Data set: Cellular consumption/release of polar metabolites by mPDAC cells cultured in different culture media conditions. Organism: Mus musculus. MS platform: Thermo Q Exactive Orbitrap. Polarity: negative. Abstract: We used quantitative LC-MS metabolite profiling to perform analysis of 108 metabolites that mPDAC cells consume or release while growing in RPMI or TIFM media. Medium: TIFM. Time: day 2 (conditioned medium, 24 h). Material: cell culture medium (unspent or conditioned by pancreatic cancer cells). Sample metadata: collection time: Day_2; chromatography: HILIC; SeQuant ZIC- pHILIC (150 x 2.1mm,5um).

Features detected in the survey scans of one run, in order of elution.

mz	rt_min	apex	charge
90.972	9.67	3.4e4	-
438.988	9.67	2.7e4	-
340.994	9.67	2.2e4	-
86.025	9.67	2.1e4	-
411.497	9.67	2.0e4	-
105.039	9.69	2.3e5	-
149.047	9.69	1.4e5	-
74.024	9.69	1.0e5	-
85.030	9.69	8.8e4	-
87.009	9.69	8.7e4	-
141.018	9.69	4.7e4	-
95.015	9.69	4.5e4	-
115.004	9.69	4.5e4	-
547.171	9.69	3.8e4	-
98.026	9.69	3.7e4	-
94.992	9.69	3.4e4	-
221.064	9.69	3.4e4	-
242.963	9.69	2.9e4	-
215.058	9.69	2.7e4	-
96.961	9.69	2.6e4	-
195.907	9.69	2.1e4	-
290.139	9.69	2.1e4	-
305.098	9.69	2.0e4	-
283.032	9.71	2.0e5	-
361.010	9.71	1.6e5	1
205.054	9.71	1.2e5	-
293.012	9.71	1.0e5	-
184.074	9.71	6.2e4	-
367.030	9.71	5.6e4	-
295.009	9.71	3.8e4	-
332.110	9.71	3.5e4	-
299.032	9.71	3.3e4	-
171.068	9.71	2.6e4	-
294.098	9.71	2.3e4	-
182.076	9.71	2.3e4	-
248.074	9.73	2.6e5	-
149.056	9.73	1.4e5	-
170.998	9.73	1.3e5	-
209.936	9.73	1.1e5	1
194.907	9.73	1.0e5	-
356.092	9.73	1.0e5	-
260.982	9.73	9.8e4	-
136.053	9.73	7.8e4	-
277.061	9.73	7.4e4	-
286.914	9.73	6.8e4	-
288.078	9.73	5.9e4	-
232.926	9.73	5.9e4	-
265.005	9.73	4.2e4	-
267.002	9.73	3.1e4	-
319.030	9.75	1.6e5	-
336.165	9.75	1.4e5	-
211.074	9.75	4.3e4	-
166.064	9.75	4.2e4	-
181.968	9.75	2.4e4	-
124.003	9.77	1.6e5	-
79.958	9.77	1.2e5	-
94.972	9.77	4.4e4	-
292.061	9.79	9.1e4	-
145.057	9.79	8.6e4	-
324.046	9.79	5.5e4	-
382.051	9.79	4.6e4	-
130.088	9.79	4.2e4	-
297.077	9.79	3.8e4	-
296.150	9.79	3.2e4	-
309.090	9.79	3.1e4	-
181.040	9.79	3.1e4	-
149.996	9.79	2.5e4	-
307.077	9.81	2.5e5	-
313.097	9.81	1.0e5	-
167.045	9.81	9.6e4	-
145.068	9.81	7.8e4	-
94.990	9.81	4.9e4	-
334.958	9.81	4.1e4	-
418.004	9.81	3.9e4	-
286.062	9.81	3.5e4	-
312.089	9.81	3.4e4	-
172.062	9.81	3.3e4	-
258.923	9.81	2.5e4	-
127.052	9.83	2.3e5	-
753.663	9.83	4.0e4	-
273.002	9.83	3.0e4	-
543.018	9.83	3.0e4	-
107.226	9.83	2.7e4	-
291.133	9.83	2.6e4	-
168.701	9.83	2.4e4	-
77.970	9.83	2.2e4	-
121.030	9.85	7.4e4	-
408.047	9.85	4.1e4	-
501.050	9.85	4.1e4	-
152.084	9.85	3.6e4	-
399.025	9.85	3.2e4	-
92.471	9.85	2.9e4	-
256.238	9.85	2.8e4	-
808.196	9.85	2.2e4	-
449.169	9.85	2.1e4	-
149.076	9.87	2.0e5	-
132.069	9.87	1.3e5	-
146.060	9.87	1.0e5	-
273.082	9.87	8.9e4	-
521.037	9.87	6.2e4	-
637.945	9.87	5.3e4	-
201.073	9.87	5.2e4	-
396.022	9.87	4.7e4	-
278.099	9.87	3.9e4	-
586.759	9.87	3.4e4	-
157.052	9.87	2.8e4	-
205.875	9.87	2.3e4	-
74.213	9.87	2.3e4	-
85.196	9.87	2.2e4	-
85.251	9.87	2.2e4	-
301.902	9.87	2.1e4	-
123.994	9.89	1.8e5	-
275.095	9.89	1.8e5	-
124.019	9.89	1.3e5	-
108.013	9.89	1.2e5	-
127.062	9.89	1.1e5	-
624.073	9.89	8.5e4	-
123.990	9.89	7.0e4	-
192.020	9.89	6.4e4	-
119.018	9.89	5.8e4	-
151.077	9.89	5.3e4	-
649.057	9.89	5.2e4	-
504.054	9.89	3.7e4	-
646.054	9.89	3.6e4	-
237.872	9.89	2.5e4	-
411.491	9.89	2.4e4	-
155.718	9.89	2.2e4	-
119.074	9.89	2.2e4	-
173.091	9.89	2.1e4	-
88.769	9.89	2.1e4	-
113.226	9.89	2.0e4	-
160.545	9.89	2.0e4	-
164.001	9.91	1.7e5	-
499.055	9.91	1.6e5	1
115.004	9.91	1.3e5	-
502.059	9.91	1.3e5	-
683.181	9.91	1.2e5	-
125.005	9.91	1.2e5	-
207.992	9.91	9.2e4	-
423.929	9.91	7.6e4	-
159.488	9.91	6.5e4	-
755.097	9.91	5.9e4	-
374.040	9.91	5.7e4	-
865.178	9.91	4.9e4	-
271.320	9.91	4.0e4	-
109.042	9.91	3.4e4	-
229.046	9.91	3.3e4	-
662.407	9.91	3.0e4	-
197.527	9.91	2.9e4	-
523.384	9.91	2.7e4	-
127.898	9.91	2.7e4	-
221.007	9.91	2.7e4	-
586.768	9.91	2.6e4	-
541.271	9.91	2.3e4	-
88.799	9.91	2.2e4	-
195.053	9.91	2.2e4	-
227.528	9.91	2.0e4	-
627.076	9.93	8.8e4	-
877.108	9.93	7.0e4	-
188.106	9.93	5.3e4	-
167.005	9.93	5.1e4	-
111.948	9.93	4.6e4	-
896.085	9.93	4.4e4	-
630.079	9.93	4.3e4	-
662.398	9.93	4.0e4	-
159.430	9.93	3.5e4	-
211.734	9.93	2.9e4	-
469.733	9.93	2.8e4	-
162.539	9.93	2.6e4	-
264.922	9.93	2.3e4	-
752.094	9.95	9.9e4	-
159.490	9.95	6.5e4	-
82.030	9.95	4.3e4	-
105.003	9.95	4.1e4	-
629.073	9.95	3.6e4	-
626.069	9.95	2.7e4	-
384.522	9.95	2.7e4	-
104.055	9.95	2.6e4	-
150.205	9.95	2.5e4	-
829.244	9.95	2.4e4	-
124.014	9.97	2.1e5	-
124.021	9.97	1.8e5	-
124.025	9.97	7.9e4	-
749.089	9.97	6.1e4	-
340.997	9.97	4.8e4	-
159.432	9.97	3.6e4	-
111.021	9.97	3.5e4	-
874.105	9.97	3.5e4	-
377.044	9.97	3.5e4	-
137.988	9.97	3.2e4	-
159.551	9.97	3.1e4	-
753.650	9.97	2.6e4	-
85.202	9.97	2.5e4	-
287.174	9.97	2.5e4	-
79.106	9.97	2.5e4	-
104.414	9.97	2.4e4	-
753.731	9.97	2.3e4	-
751.086	9.97	2.3e4	-
124.023	9.99	1.3e5	-
128.011	9.99	1.3e5	-
